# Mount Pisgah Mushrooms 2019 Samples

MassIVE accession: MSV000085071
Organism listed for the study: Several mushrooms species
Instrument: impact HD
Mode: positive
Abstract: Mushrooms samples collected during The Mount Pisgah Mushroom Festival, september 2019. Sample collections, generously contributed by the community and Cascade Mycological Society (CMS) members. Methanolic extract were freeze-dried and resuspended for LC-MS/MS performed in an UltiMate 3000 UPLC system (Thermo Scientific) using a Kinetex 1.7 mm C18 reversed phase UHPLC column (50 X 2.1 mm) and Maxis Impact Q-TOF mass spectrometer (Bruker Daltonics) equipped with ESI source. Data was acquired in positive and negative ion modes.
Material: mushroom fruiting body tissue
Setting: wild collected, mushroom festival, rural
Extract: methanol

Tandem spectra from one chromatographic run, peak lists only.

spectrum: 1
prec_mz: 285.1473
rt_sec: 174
Mz: [285.147, 137.084, 70.033, 149.084, 194.086, 193.079, 107.022, 103.027, 184.077, 138.068, 112.060, 150.092, 138.087, 135.067, 131.025, 239.138, 176.075, 136.074]
relInt: [100, 48, 13, 9, 9, 6, 6, 6, 6, 5, 5, 4, 4, 4, 3, 3, 3, 2]

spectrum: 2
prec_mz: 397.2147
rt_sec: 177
Mz: [217.141, 189.145, 133.077, 127.014, 107.059, 199.131, 119.060, 105.043, 103.012, 147.094, 159.095, 157.079, 143.062, 95.058, 130.040, 161.075, 111.053, 175.128]
relInt: [100, 79, 68, 62, 54, 52, 52, 45, 44, 36, 32, 32, 31, 30, 28, 27, 26, 25]

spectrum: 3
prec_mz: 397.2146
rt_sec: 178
Mz: [105.042, 217.140, 130.041, 199.129, 166.064, 110.044, 161.075, 159.096, 70.034, 143.062, 168.082, 157.080, 196.089, 189.144, 120.055, 224.075, 395.199, 86.067]
relInt: [100, 76, 65, 56, 48, 40, 40, 39, 39, 38, 36, 35, 34, 34, 34, 33, 33, 33]

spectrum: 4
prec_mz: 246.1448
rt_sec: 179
Mz: [214.117, 246.145, 70.033, 145.053, 172.092, 155.063, 215.120, 146.049, 103.027, 202.116, 159.059, 84.051, 133.040, 134.047, 160.065, 129.045]
relInt: [100, 60, 45, 17, 17, 16, 11, 9, 8, 7, 4, 4, 3, 3, 3, 3]

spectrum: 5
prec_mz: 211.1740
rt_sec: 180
Mz: [70.033, 182.077, 105.043, 108.055, 112.061, 137.081, 103.026, 109.048, 144.056, 209.175, 154.042, 138.086, 128.039, 139.091, 167.032, 146.076, 164.086, 96.053]
relInt: [100, 28, 11, 11, 10, 9, 9, 9, 8, 8, 8, 8, 8, 7, 6, 6, 6, 6]

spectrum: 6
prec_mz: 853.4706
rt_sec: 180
Mz: [853.472, 441.230, 738.410, 326.160, 413.234, 211.126, 739.413, 183.129, 514.279, 231.084, 851.426, 851.362, 395.219, 229.141, 442.230, 110.045, 513.268, 312.178]
relInt: [100, 37, 31, 31, 24, 21, 17, 17, 16, 15, 12, 12, 12, 11, 11, 11, 11, 10]

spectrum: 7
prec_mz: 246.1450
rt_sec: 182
Mz: [214.117, 70.033, 246.145, 145.053, 155.064, 172.091, 215.120, 103.027, 129.045, 115.029, 128.034, 121.040, 71.037]
relInt: [100, 77, 45, 24, 18, 13, 10, 10, 6, 5, 4, 4, 3]

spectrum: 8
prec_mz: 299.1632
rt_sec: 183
Mz: [299.164, 266.172, 151.101, 240.122, 297.148, 206.064, 149.084, 70.033, 297.114, 163.102, 172.092, 267.178, 182.078, 237.087, 150.092, 107.022, 105.043, 130.041]
relInt: [100, 31, 25, 20, 18, 16, 15, 13, 9, 9, 7, 7, 7, 7, 7, 6, 6, 6]

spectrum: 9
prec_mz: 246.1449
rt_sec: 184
Mz: [214.117, 70.033, 145.054, 172.092, 246.145, 215.120, 103.027, 128.025, 160.090, 185.089, 146.037, 155.062, 144.058]
relInt: [100, 41, 20, 15, 11, 11, 9, 7, 3, 3, 3, 3, 3]

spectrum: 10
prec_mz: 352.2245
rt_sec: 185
Mz: [352.225, 293.174, 193.127, 350.232, 176.124, 137.084, 70.033, 112.061, 247.166, 136.088, 195.139, 161.050, 108.053, 178.115, 294.175, 176.097, 179.098, 162.070]
relInt: [100, 55, 32, 23, 22, 21, 17, 16, 16, 15, 14, 13, 13, 12, 11, 9, 9, 9]

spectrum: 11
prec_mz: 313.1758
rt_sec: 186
Mz: [198.105, 156.080, 196.090, 70.033, 177.118, 178.102, 136.052, 176.087, 164.061, 254.124, 222.096, 124.051, 149.048, 181.078, 135.068, 150.105, 166.076, 218.111]
relInt: [100, 88, 86, 26, 24, 21, 20, 15, 15, 14, 14, 12, 11, 11, 10, 10, 9, 9]

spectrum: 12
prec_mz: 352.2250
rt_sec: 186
Mz: [352.225, 193.126, 293.173, 70.033, 136.089, 221.122, 112.060, 247.165, 178.114, 204.094, 195.137, 350.229, 179.097, 108.053, 161.049, 176.123, 164.087, 162.071]
relInt: [100, 40, 26, 23, 23, 23, 21, 15, 14, 14, 13, 12, 12, 11, 10, 10, 10, 10]
